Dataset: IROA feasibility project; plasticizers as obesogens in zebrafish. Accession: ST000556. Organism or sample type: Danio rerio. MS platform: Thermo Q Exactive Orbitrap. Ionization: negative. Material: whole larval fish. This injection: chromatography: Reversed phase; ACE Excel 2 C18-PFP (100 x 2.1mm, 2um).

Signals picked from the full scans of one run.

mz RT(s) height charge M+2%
199.097 545 1.4e5 1 -
112.979 546 1.9e4 - -
215.092 546 1.9e4 - -
93.007 547 3.7e4 - -
375.201 547 3.1e4 1 -
391.198 547 2.5e4 1 -
90.998 547 2.3e4 - -
219.893 547 2.2e4 - -
149.024 548 4.3e4 - -
112.989 549 5.9e4 - -
264.106 549 4.7e4 1 -
332.095 549 1.9e4 1 -
340.113 549 4.4e4 - -
302.083 549 3.3e4 1 -
299.113 549 2.2e4 - -
272.125 549 1.2e5 - -
305.161 549 5.1e4 1 -
243.124 549 2.5e4 - -
241.111 549 8.9e4 - -
310.102 549 7.2e4 - -
363.202 551 3.2e4 1 -
273.135 551 2.8e4 - -
227.093 551 2.5e4 - -
164.035 551 2.1e4 - -
321.155 551 3.0e4 1 -
359.171 551 1.9e4 - -
251.130 551 2.2e4 - -
112.989 552 5.8e4 - -
315.146 552 2.2e4 1 -
333.154 552 3.2e4 - -
319.131 552 2.8e4 1 -
379.196 552 1.9e4 - -
78.958 552 1.9e4 - -
252.137 553 2.4e4 - -
253.145 553 3.0e4 - -
243.124 554 7.4e4 1 -
271.050 554 8.6e4 1 -
125.097 554 2.6e4 - -
339.036 554 2.5e4 - -
277.066 554 6.2e4 1 -
347.123 555 7.2e4 1 -
361.139 555 6.1e4 1 -
151.040 556 2.6e4 - -
163.116 556 4.7e4 - -
239.092 556 2.7e4 - -
170.944 556 2.9e4 - -
315.146 557 2.5e4 1 -
171.103 558 8.1e4 1 -
229.107 558 2.5e4 - -
179.035 558 3.1e4 1 -
176.952 558 2.3e4 - -
145.087 559 7.1e4 1 -
92.025 559 4.0e4 - -
391.230 559 3.7e4 - -
231.124 559 1.9e4 - -
90.998 559 2.2e4 - -
259.119 560 1.1e5 1 -
327.107 560 1.8e4 - -
249.032 560 2.7e4 1 -
92.025 561 4.2e4 - -
273.134 561 3.2e4 1 -
199.097 563 5.1e4 1 -
243.124 563 4.0e4 - -
226.966 563 2.0e4 - -
160.976 563 2.0e4 - -
112.979 565 2.4e4 - -
114.990 565 3.8e4 - -
236.096 565 3.7e4 - -
215.093 566 1.2e5 1 -
229.144 566 3.3e4 - -
275.149 566 1.9e4 - -
173.082 566 1.8e4 - -
403.228 567 4.2e4 - -
239.092 568 3.3e4 - -
112.989 568 5.5e4 - -
259.119 568 1.9e4 1 -
198.086 569 3.4e4 - -
169.087 569 2.8e4 1 -
343.213 569 7.9e4 1 -
273.134 569 2.4e4 - -
227.093 570 1.4e5 1 -
257.103 570 5.1e4 1 -
473.221 571 3.4e4 1 -
481.241 572 4.3e4 - -
193.050 572 2.1e4 - -
221.082 572 5.6e4 1 -
121.030 573 7.0e4 1 -
201.114 573 5.8e4 1 -
425.214 573 5.3e4 - -
189.017 573 3.0e4 - -
417.195 573 2.0e4 1 106
92.025 573 4.6e4 - -
245.139 574 2.5e4 - -
243.124 575 7.7e4 1 -
112.998 576 7.9e4 - -
335.135 576 2.0e4 - -
453.205 576 1.9e4 1 -
469.243 577 6.9e4 - -
461.224 577 6.2e4 1 -
375.166 577 2.0e4 - -
471.149 577 2.7e4 1 -
273.134 579 5.2e4 1 -
238.931 579 3.0e4 - -
213.114 579 2.8e4 1 -
343.213 579 3.4e4 1 -
112.979 579 2.0e4 - -
112.989 580 6.0e4 - -
473.222 580 2.4e4 1 -
481.241 580 3.2e4 - -
104.954 581 7.2e4 - -
92.007 581 8.4e4 - -
171.103 581 7.2e4 - -
90.998 581 2.6e4 - -
92.025 581 4.7e4 - -
245.103 581 3.1e4 - -
78.958 581 1.9e4 - -
199.097 582 2.8e4 - -
235.117 582 2.7e4 - -
227.090 582 1.9e4 - -
159.103 582 1.1e5 1 -
237.113 582 9.9e4 1 -
189.114 582 4.3e4 - -
145.052 583 6.8e4 1 -
229.144 583 2.5e4 - -
88.988 584 1.1e5 - -
242.114 584 3.2e4 - -
257.139 584 1.0e5 1 -
92.025 584 4.5e4 - -
193.090 584 3.4e4 - -
83.036 584 2.0e4 - -
144.045 585 4.2e4 - -
378.919 585 4.8e4 - -
289.130 585 3.5e4 - -
309.100 587 3.1e4 1 -
112.989 587 5.2e4 - -
129.976 587 7.7e4 - -
273.134 587 6.9e4 1 -
113.989 588 9.2e4 - -
92.025 588 4.4e4 - -
140.986 588 6.4e4 - -
245.139 589 6.7e4 1 -
119.947 589 3.3e4 - -
379.196 589 1.9e4 1 -
384.936 589 2.7e4 - -
213.114 590 3.3e4 1 -
446.906 590 2.5e4 - -
367.213 590 2.1e4 - -
112.979 591 2.2e4 - -
92.007 591 8.2e4 - -
93.008 591 3.4e4 - -
146.966 591 2.8e4 - -
306.918 591 2.6e4 - -
227.129 591 2.3e4 - -
223.095 592 1.0e5 1 -
92.025 592 4.6e4 - -
283.119 592 1.8e4 - -
257.139 592 5.7e4 1 -
83.024 593 1.2e5 - -
88.988 593 1.1e5 - -
343.213 593 3.6e4 1 -
187.134 593 4.7e4 - -
185.082 593 2.0e4 - -
248.960 594 1.3e5 - -
245.139 594 2.9e4 - -
403.197 594 2.2e4 - -
231.932 594 2.1e4 - -
514.894 594 1.9e4 - -
452.921 594 1.9e4 - -
316.947 595 6.1e4 - -
151.040 595 1.2e5 1 -
228.994 595 3.4e4 - -
199.008 597 8.9e4 1 28
97.059 597 5.9e4 - -
271.008 597 3.4e4 - -
253.108 597 2.6e4 - -
277.024 597 9.4e4 1 -
96.960 597 7.0e4 - -
304.082 597 5.4e4 - -
92.928 597 2.8e4 - -
225.020 597 1.8e4 - -
415.112 598 3.0e4 1 -
208.031 598 3.0e4 - -
150.002 598 2.7e4 - -
241.107 598 5.3e4 1 -
273.134 598 3.0e4 - -
444.159 599 6.9e4 - -
92.025 599 4.8e4 - -
155.071 599 3.1e4 - -
484.081 599 3.7e4 - -
406.065 599 2.2e4 - -
478.063 600 6.8e4 - -
149.994 600 3.2e4 - -
426.048 600 3.2e4 - -
340.074 600 8.5e4 - -
376.105 600 4.8e4 - -
160.842 600 4.2e4 - -
98.995 600 2.4e4 - -
652.218 600 2.1e4 - -
586.233 600 6.4e4 - -
364.163 600 5.8e4 - -
